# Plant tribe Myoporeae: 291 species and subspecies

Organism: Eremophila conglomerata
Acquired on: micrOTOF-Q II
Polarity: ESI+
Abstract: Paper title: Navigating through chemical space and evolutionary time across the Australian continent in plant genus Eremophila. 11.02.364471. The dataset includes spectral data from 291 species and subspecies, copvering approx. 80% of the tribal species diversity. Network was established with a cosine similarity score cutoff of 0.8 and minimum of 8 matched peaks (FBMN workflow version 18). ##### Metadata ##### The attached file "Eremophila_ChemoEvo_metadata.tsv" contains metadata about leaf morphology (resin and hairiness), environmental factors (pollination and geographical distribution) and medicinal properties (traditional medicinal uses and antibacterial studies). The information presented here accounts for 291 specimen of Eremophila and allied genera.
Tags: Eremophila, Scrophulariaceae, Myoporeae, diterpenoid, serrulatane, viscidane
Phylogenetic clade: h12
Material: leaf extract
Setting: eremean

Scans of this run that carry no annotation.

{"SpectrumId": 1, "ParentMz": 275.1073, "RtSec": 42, "mz": [68.0498, 84.9598, 85.0271, 95.0602, 96.0644, 112.0861, 113.0698, 114.0730, 140.9169, 158.9299, 190.0955, 192.1130, 214.9166, 232.9263, 238.1220], "I": [4, 10, 4, 54, 8, 21, 100, 7, 12, 12, 13, 8, 15, 6, 7]}

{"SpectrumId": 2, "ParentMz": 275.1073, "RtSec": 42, "mz": [83.0662, 84.9613, 85.0289, 87.0418, 95.0606, 96.0577, 112.0895, 113.0711, 114.0714, 127.0354, 140.0870, 140.9169, 145.0422, 158.9284, 170.9238, 176.9358, 186.9237, 190.0962, 214.9172, 220.1115, 232.9375, 238.1243], "I": [3, 5, 4, 2, 41, 3, 15, 100, 5, 3, 3, 3, 3, 4, 4, 3, 4, 6, 11, 3, 4, 5]}

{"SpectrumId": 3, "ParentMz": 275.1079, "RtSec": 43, "mz": [83.0978, 84.0791, 84.9582, 85.0299, 95.0603, 97.0281, 109.0534, 112.0863, 113.0709, 114.0735, 140.9171, 158.9279, 182.0807, 186.9188, 190.0925, 214.9207, 232.9271, 238.1134, 250.9821], "I": [3, 4, 6, 4, 42, 4, 3, 9, 100, 10, 7, 6, 3, 3, 3, 8, 5, 4, 2]}

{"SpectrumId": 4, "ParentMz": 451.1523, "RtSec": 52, "mz": [68.0504, 95.0604, 113.0715, 113.1283, 114.0759, 177.0551, 178.0519, 188.1125, 321.1041], "I": [3, 6, 100, 3, 12, 12, 3, 2, 3]}

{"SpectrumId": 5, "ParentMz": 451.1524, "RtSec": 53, "mz": [95.0612, 113.0713, 114.0742, 177.0560], "I": [11, 100, 8, 13]}

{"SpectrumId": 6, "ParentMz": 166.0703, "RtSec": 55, "mz": [77.0404, 79.0547, 81.0687, 91.0537, 93.0683, 103.0541, 104.0557, 105.0480, 107.0485, 108.0770, 120.0804, 121.0789, 123.0290], "I": [12, 6, 5, 8, 11, 43, 8, 3, 6, 3, 100, 10, 3]}

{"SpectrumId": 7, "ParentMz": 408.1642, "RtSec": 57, "mz": [85.0299, 105.0729, 123.0784, 133.0638, 133.1249, 151.0743, 152.0802, 159.0862, 160.0707, 162.0257, 178.1046, 188.0725, 295.0354], "I": [4, 13, 22, 7, 4, 100, 6, 7, 5, 6, 5, 6, 4]}

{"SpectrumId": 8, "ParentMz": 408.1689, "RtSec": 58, "mz": [83.0889, 105.0729, 116.0673, 123.0799, 133.0668, 151.0753, 151.1323, 152.0768, 158.0984, 169.0816, 205.0945, 215.0458], "I": [5, 17, 5, 46, 6, 100, 8, 14, 6, 9, 8, 7]}

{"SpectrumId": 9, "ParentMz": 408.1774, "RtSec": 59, "mz": [83.0818, 95.0894, 105.0703, 123.0812, 131.0650, 133.0719, 151.0751, 152.0752, 162.0185, 169.0870, 313.1799], "I": [6, 5, 12, 13, 6, 10, 100, 15, 6, 7, 7]}

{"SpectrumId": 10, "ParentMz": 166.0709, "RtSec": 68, "mz": [79.0543, 91.0538, 93.0673, 94.0676, 103.0535, 104.0682, 105.0778, 120.0811, 121.0838], "I": [12, 10, 11, 5, 71, 6, 4, 100, 11]}

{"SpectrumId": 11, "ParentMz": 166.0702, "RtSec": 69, "mz": [67.0537, 77.0387, 79.0559, 91.0547, 93.0695, 103.0543, 104.0587, 107.0492, 118.0529, 120.0808, 120.1222, 121.0867, 147.0827], "I": [4, 7, 5, 8, 15, 56, 5, 3, 4, 100, 4, 14, 4]}

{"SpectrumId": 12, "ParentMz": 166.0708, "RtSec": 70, "mz": [77.0376, 79.0569, 91.0545, 93.0699, 95.0488, 103.0536, 104.0555, 107.0457, 120.0804, 121.0841], "I": [9, 7, 5, 17, 4, 49, 6, 5, 100, 8]}

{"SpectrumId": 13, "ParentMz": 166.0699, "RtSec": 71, "mz": [77.0411, 79.0544, 91.0544, 93.0686, 103.0543, 105.0416, 107.0481, 119.0750, 120.0814, 121.0863], "I": [8, 11, 7, 14, 56, 4, 3, 3, 100, 8]}

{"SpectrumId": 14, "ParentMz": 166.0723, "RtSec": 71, "mz": [77.0371, 79.0542, 91.0562, 93.0700, 103.0540, 104.0586, 120.0795, 120.1587, 121.0842, 128.0027], "I": [10, 8, 11, 7, 48, 6, 100, 3, 18, 4]}

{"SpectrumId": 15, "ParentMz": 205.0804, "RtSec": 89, "mz": [91.0541, 115.0551, 117.0637, 118.0649, 119.0659, 130.0648, 131.0748, 132.0807, 142.0645, 143.0733, 144.0802, 145.0877, 146.0609, 147.0587, 159.0891, 170.0578, 188.0697], "I": [7, 5, 8, 80, 9, 15, 5, 28, 18, 20, 27, 6, 100, 5, 11, 16, 8]}

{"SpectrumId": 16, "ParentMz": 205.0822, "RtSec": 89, "mz": [74.0248, 89.0378, 91.0519, 95.1115, 115.0517, 117.0674, 118.0655, 119.0683, 130.0638, 132.0789, 142.0660, 143.0723, 144.0823, 146.0599, 147.0613, 159.0912, 170.0633, 188.0676], "I": [7, 4, 10, 5, 7, 9, 95, 6, 8, 17, 12, 31, 26, 100, 20, 19, 12, 9]}

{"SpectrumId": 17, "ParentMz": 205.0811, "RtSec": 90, "mz": [91.0535, 115.0545, 117.0621, 118.0647, 118.1108, 119.0659, 130.0636, 132.0796, 142.0699, 143.0733, 144.0803, 146.0598, 147.0590, 159.0910, 160.0422, 170.0619, 171.0611, 188.0717], "I": [11, 13, 12, 83, 4, 8, 15, 25, 9, 16, 31, 100, 8, 24, 4, 15, 4, 12]}

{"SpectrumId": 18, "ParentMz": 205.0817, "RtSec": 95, "mz": [74.0235, 91.0538, 115.0551, 117.0625, 118.0644, 118.1121, 119.0684, 130.0644, 132.0800, 142.0656, 143.0747, 144.0804, 145.0935, 146.0586, 147.0596, 147.0907, 159.0910, 170.0588, 170.0938, 171.0670, 188.0736], "I": [3, 8, 8, 9, 80, 3, 5, 8, 22, 12, 19, 30, 3, 100, 8, 3, 8, 16, 3, 3, 10]}

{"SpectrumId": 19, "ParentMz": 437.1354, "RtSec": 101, "mz": [95.0595, 113.0703, 114.0695, 163.0381, 179.0669, 197.0935], "I": [10, 100, 8, 17, 11, 4]}

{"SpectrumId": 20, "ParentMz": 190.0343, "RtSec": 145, "mz": [89.0391, 116.0497, 134.0562, 144.0429, 144.1010, 145.0430, 162.0546], "I": [9, 24, 5, 100, 6, 8, 57]}

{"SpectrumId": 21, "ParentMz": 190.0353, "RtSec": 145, "mz": [83.0493, 89.0382, 116.0521, 144.0454, 145.0491, 162.0571, 163.0629, 164.1504], "I": [5, 15, 18, 100, 10, 44, 8, 7]}

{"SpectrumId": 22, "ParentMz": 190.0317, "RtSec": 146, "mz": [89.0384, 116.0496, 144.0437, 145.0491, 162.0563], "I": [15, 34, 100, 5, 38]}

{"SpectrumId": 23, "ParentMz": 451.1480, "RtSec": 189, "mz": [95.0602, 113.0707, 114.0704, 143.9467, 177.0540], "I": [13, 100, 9, 3, 17]}

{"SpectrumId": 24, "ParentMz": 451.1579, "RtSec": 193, "mz": [95.0605, 113.0706, 114.0761, 177.0557, 178.0446, 321.0926, 321.1286], "I": [12, 100, 6, 17, 2, 2, 2]}

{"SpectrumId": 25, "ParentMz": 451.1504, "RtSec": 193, "mz": [68.0506, 95.0604, 113.0710, 114.0719, 177.0547, 451.1545], "I": [4, 11, 100, 5, 16, 3]}

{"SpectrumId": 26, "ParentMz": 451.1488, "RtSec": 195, "mz": [68.0481, 81.0826, 95.0592, 113.0712, 114.0735, 177.0539, 178.0576], "I": [2, 2, 13, 100, 4, 15, 2]}

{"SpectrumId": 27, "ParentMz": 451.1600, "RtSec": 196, "mz": [95.0599, 113.0711, 114.0727, 177.0539, 178.0649], "I": [10, 100, 7, 15, 2]}

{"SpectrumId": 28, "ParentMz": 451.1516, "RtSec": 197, "mz": [95.0610, 113.0714, 114.0759, 177.0548], "I": [11, 100, 5, 11]}

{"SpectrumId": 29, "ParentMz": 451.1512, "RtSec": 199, "mz": [95.0598, 113.0710, 114.0742, 177.0539, 178.0581, 321.0975], "I": [13, 100, 6, 13, 2, 2]}

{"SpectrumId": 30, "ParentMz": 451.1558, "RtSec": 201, "mz": [95.0621, 113.0707, 114.0745, 177.0544], "I": [11, 100, 6, 11]}

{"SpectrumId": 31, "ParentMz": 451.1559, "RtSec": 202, "mz": [95.0595, 113.0707, 114.0737, 177.0543], "I": [12, 100, 4, 13]}

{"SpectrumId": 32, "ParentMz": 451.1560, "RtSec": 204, "mz": [95.0603, 113.0711, 114.0742, 177.0535], "I": [13, 100, 6, 13]}

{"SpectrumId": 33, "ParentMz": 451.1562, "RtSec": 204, "mz": [95.0605, 113.0704, 114.0750, 177.0561, 451.1626], "I": [11, 100, 5, 11, 3]}

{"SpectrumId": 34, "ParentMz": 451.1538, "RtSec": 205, "mz": [95.0604, 113.0708, 114.0742, 177.0543], "I": [12, 100, 6, 12]}

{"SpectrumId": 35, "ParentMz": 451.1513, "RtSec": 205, "mz": [95.0607, 113.0710, 114.0744, 177.0533, 178.0585], "I": [10, 100, 6, 11, 2]}

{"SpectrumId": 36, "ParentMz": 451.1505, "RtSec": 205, "mz": [95.0598, 113.0710, 114.0748, 177.0544, 178.0572], "I": [11, 100, 5, 13, 2]}

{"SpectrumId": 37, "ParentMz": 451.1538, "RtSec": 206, "mz": [95.0606, 113.0709, 114.0748, 177.0558], "I": [10, 100, 6, 11]}

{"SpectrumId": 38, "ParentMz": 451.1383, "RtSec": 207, "mz": [95.0598, 113.0714, 114.0731, 177.0539], "I": [12, 100, 6, 13]}

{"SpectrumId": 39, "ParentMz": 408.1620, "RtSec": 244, "mz": [70.0657, 105.0672, 105.0839, 111.0625, 123.0780, 133.0630, 151.0740, 152.0766, 169.0877, 258.1141, 313.1355], "I": [5, 13, 14, 4, 18, 15, 100, 13, 5, 4, 6]}

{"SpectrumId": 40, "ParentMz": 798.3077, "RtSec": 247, "mz": [105.0688, 133.0646, 151.0757, 152.0762, 169.0853, 211.0874, 228.1974, 229.1049, 313.1239, 314.1270, 331.1363, 391.1513, 391.1982, 392.1653, 408.1838, 409.1936], "I": [5, 56, 83, 7, 17, 5, 5, 8, 24, 10, 16, 9, 5, 5, 100, 18]}

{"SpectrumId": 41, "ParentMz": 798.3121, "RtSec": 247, "mz": [133.0661, 151.0759, 169.0835, 229.1041, 295.1158, 313.1246, 331.1354, 332.1442, 391.1503, 408.1887, 409.1942, 409.2747], "I": [48, 87, 17, 28, 6, 31, 21, 5, 11, 100, 14, 10]}

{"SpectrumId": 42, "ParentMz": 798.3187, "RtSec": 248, "mz": [133.0636, 151.0752, 152.0809, 169.0853, 229.1024, 230.1023, 295.1098, 313.1290, 331.1397, 332.1389, 391.1698, 408.1806, 409.1865, 410.1526], "I": [28, 65, 8, 6, 10, 4, 5, 22, 10, 4, 8, 100, 16, 6]}

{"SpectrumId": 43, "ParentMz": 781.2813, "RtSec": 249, "mz": [133.0653, 134.0655, 151.0753, 152.0733, 169.0862, 170.0889, 229.0988, 295.1227, 301.1387, 313.1274, 314.1314, 315.1552, 331.1342, 331.1874, 463.1815, 463.2703, 535.5881], "I": [65, 7, 100, 7, 15, 6, 8, 7, 6, 21, 7, 6, 13, 5, 5, 6, 5]}

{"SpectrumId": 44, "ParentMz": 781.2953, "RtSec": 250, "mz": [105.0681, 123.0802, 133.0636, 134.0691, 135.0724, 151.0748, 152.0758, 169.0872, 255.1308, 267.1328, 295.1194, 313.1249, 331.1396, 391.1761, 523.2162], "I": [6, 8, 75, 7, 7, 100, 10, 24, 5, 5, 8, 30, 6, 4, 5]}

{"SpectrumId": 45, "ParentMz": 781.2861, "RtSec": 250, "mz": [123.0798, 133.0632, 134.0672, 151.0773, 152.0760, 169.0879, 229.1031, 295.1200, 313.1270, 313.2332, 314.1281, 320.1545, 331.1333, 362.1864, 391.1674, 481.2525, 495.2677], "I": [8, 74, 7, 100, 14, 19, 9, 6, 29, 5, 6, 6, 9, 4, 7, 6, 4]}

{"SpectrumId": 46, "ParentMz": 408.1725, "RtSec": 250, "mz": [79.0541, 81.0690, 85.0278, 95.0844, 105.0679, 123.0810, 133.0651, 134.0632, 151.0746, 152.0783, 169.0881], "I": [3, 3, 4, 6, 16, 22, 11, 3, 100, 14, 4]}

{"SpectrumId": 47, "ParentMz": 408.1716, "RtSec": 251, "mz": [79.0504, 79.0676, 91.0584, 95.0874, 105.0698, 107.0779, 123.0798, 124.0914, 133.0658, 151.0747, 152.0809, 169.0819], "I": [4, 3, 3, 5, 5, 3, 32, 4, 8, 100, 12, 5]}

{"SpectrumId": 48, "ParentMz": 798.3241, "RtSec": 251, "mz": [105.0740, 133.0658, 134.0687, 151.0759, 151.1299, 152.0814, 169.0894, 229.1081, 295.1106, 313.1314, 314.1336, 331.1368, 332.1488, 391.1604, 408.1847, 409.1927, 410.2098], "I": [4, 54, 6, 88, 6, 8, 12, 17, 6, 25, 5, 18, 5, 10, 100, 18, 5]}

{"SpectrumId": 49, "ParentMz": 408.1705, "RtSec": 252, "mz": [81.0471, 81.0671, 91.0577, 105.0685, 106.0748, 115.0389, 123.0784, 124.0827, 133.0654, 134.0690, 151.0748, 152.0772, 169.0841, 250.0958], "I": [4, 3, 3, 14, 3, 3, 28, 3, 15, 4, 100, 15, 4, 4]}

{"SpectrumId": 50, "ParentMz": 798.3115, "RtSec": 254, "mz": [105.0779, 133.0654, 134.0653, 151.0748, 152.0749, 169.0899, 210.1858, 229.1039, 295.1345, 313.1251, 314.1315, 331.1407, 391.1559, 391.1967, 408.1822, 409.1910, 410.1836], "I": [2, 32, 6, 75, 6, 9, 2, 14, 2, 23, 4, 19, 8, 7, 100, 21, 5]}

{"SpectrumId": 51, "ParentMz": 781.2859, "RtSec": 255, "mz": [105.0715, 123.0804, 133.0650, 134.0674, 151.0750, 152.0780, 169.0851, 229.1067, 230.1135, 295.1213, 313.1262, 314.1327, 331.1369, 332.1357, 391.1634, 463.1953, 481.2419, 523.2020], "I": [2, 11, 76, 14, 100, 12, 21, 8, 3, 7, 29, 8, 10, 3, 3, 2, 2, 3]}
